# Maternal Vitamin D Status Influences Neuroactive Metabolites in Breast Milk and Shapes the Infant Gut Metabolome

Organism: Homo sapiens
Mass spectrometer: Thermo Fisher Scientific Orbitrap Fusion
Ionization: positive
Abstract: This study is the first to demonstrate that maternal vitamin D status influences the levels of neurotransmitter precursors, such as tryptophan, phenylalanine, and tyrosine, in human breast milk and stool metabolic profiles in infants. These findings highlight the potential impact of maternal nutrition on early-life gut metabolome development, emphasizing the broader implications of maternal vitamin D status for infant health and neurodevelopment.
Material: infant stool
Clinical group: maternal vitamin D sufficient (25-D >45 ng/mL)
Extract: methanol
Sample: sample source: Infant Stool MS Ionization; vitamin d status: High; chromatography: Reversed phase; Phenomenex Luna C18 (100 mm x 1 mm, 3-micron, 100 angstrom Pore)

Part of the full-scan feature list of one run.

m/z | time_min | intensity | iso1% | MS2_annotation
139.9879 | 25.53 | 2.2e5 | - |
136.0216 | 25.63 | 1.3e5 | - |
111.0203 | 25.64 | 3.5e5 | - |
136.0216 | 25.68 | 1.3e5 | - |
139.9879 | 25.71 | 2.1e5 | - |
111.0203 | 25.73 | 3.1e5 | - |
111.0203 | 25.81 | 3.2e5 | - |
136.0216 | 25.94 | 1.4e5 | - |
111.0203 | 25.96 | 3.0e5 | - |
144.9821 | 25.96 | 1.3e5 | - |
357.2788 | 26.03 | 3.6e5 | - |
124.0869 | 26.04 | 1.6e5 | - | C6H10N3+
136.0216 | 26.08 | 1.4e5 | - | C7H6NS+
300.2896 | 26.13 | 2.5e5 | - |
136.0216 | 26.15 | 1.4e5 | - |
136.0215 | 26.22 | 1.3e5 | - |
111.0203 | 26.25 | 3.2e5 | - |
144.9821 | 26.27 | 1.4e5 | - |
136.0216 | 26.39 | 1.3e5 | - | C7H6NS+
111.0203 | 26.41 | 3.1e5 | - |
111.0203 | 26.45 | 3.0e5 | - |
111.0203 | 26.56 | 3.1e5 | - |
139.9879 | 26.62 | 1.8e5 | - |
144.9823 | 26.77 | 1.5e5 | - |
136.0216 | 26.86 | 1.4e5 | - | C7H6NS+
111.0203 | 26.90 | 2.7e5 | - |
144.9823 | 26.97 | 1.5e5 | - |
139.9879 | 27.04 | 1.9e5 | - |
124.0869 | 27.16 | 2.0e5 | - | C6H10N3+
111.0203 | 27.20 | 2.6e5 | - |
136.0216 | 27.21 | 1.6e5 | - |
124.0869 | 27.22 | 2.0e5 | - | C6H10N3+
111.0203 | 27.31 | 2.6e5 | - |
124.0869 | 27.36 | 2.0e5 | - |
139.9880 | 27.37 | 1.4e5 | - |
136.0216 | 27.39 | 1.6e5 | - |
313.2737 | 27.48 | 1.8e5 | 25 |
124.0869 | 27.49 | 2.0e5 | - |
111.0203 | 27.54 | 2.1e5 | - |
124.0869 | 27.57 | 2.1e5 | - |
